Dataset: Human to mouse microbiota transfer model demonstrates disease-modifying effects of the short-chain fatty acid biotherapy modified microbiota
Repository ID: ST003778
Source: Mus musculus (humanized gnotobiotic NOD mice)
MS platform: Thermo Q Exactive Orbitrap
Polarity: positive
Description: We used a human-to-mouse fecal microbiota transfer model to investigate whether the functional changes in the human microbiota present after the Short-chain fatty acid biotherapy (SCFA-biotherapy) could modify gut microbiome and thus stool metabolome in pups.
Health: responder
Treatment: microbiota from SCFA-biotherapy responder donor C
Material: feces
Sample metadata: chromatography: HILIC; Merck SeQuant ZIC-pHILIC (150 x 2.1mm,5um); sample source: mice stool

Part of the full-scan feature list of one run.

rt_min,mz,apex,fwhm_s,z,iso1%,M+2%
9.55,247.0816,1.8e6,21,-,-,-
9.55,369.1660,1.7e6,74,-,-,-
9.55,233.1136,1.4e6,84,-,-,-
9.55,215.1395,1.2e6,35,-,-,-
9.55,261.1449,9.5e5,23,-,-,-
9.57,268.0808,1.7e6,62,-,-,-
9.57,314.1589,1.5e6,20,-,-,-
9.57,348.1449,1.4e6,14,-,-,-
9.57,292.1660,1.2e6,23,-,-,-
9.57,155.0932,9.9e5,7,-,-,-
9.58,250.1294,3.0e6,21,-,-,-
9.58,829.1833,2.0e6,19,1,42,-
9.58,230.6050,9.7e5,13,-,-,-
9.60,224.1135,2.0e6,19,-,-,-
9.60,207.0869,1.4e6,20,-,-,-
9.60,374.2076,1.3e6,25,-,-,-
9.60,397.1964,1.0e6,21,-,-,-
9.61,309.1447,4.6e6,20,1,33,-
9.61,392.1829,1.5e6,24,-,-,-
9.61,350.1442,9.6e5,10,-,-,-
9.63,436.1836,3.8e6,16,1,25,-
9.63,212.1041,3.0e6,16,-,-,-
9.63,186.0403,1.3e6,9,-,-,-
9.63,481.3030,1.2e6,18,-,-,-
9.64,238.0827,4.3e6,23,-,-,-
9.64,278.0644,2.4e6,17,-,-,-
9.64,235.1084,1.8e6,44,-,-,-
9.64,319.1412,1.7e6,21,-,-,-
9.64,300.1070,1.2e6,56,-,-,-
9.64,181.0977,1.2e6,18,-,-,-
9.64,250.1076,1.1e6,33,-,-,-
9.66,298.1282,2.2e6,42,-,-,-
9.66,250.0938,2.0e6,25,-,-,-
9.66,286.0925,2.0e6,24,-,-,-
9.66,357.1660,1.6e6,43,-,-,-
9.66,310.1140,1.2e6,45,-,-,-
9.66,266.1140,1.2e6,24,-,-,-
9.67,344.1828,2.1e6,21,-,-,-
9.67,370.1623,2.0e6,19,-,-,-
9.67,346.1491,1.7e6,23,-,-,-
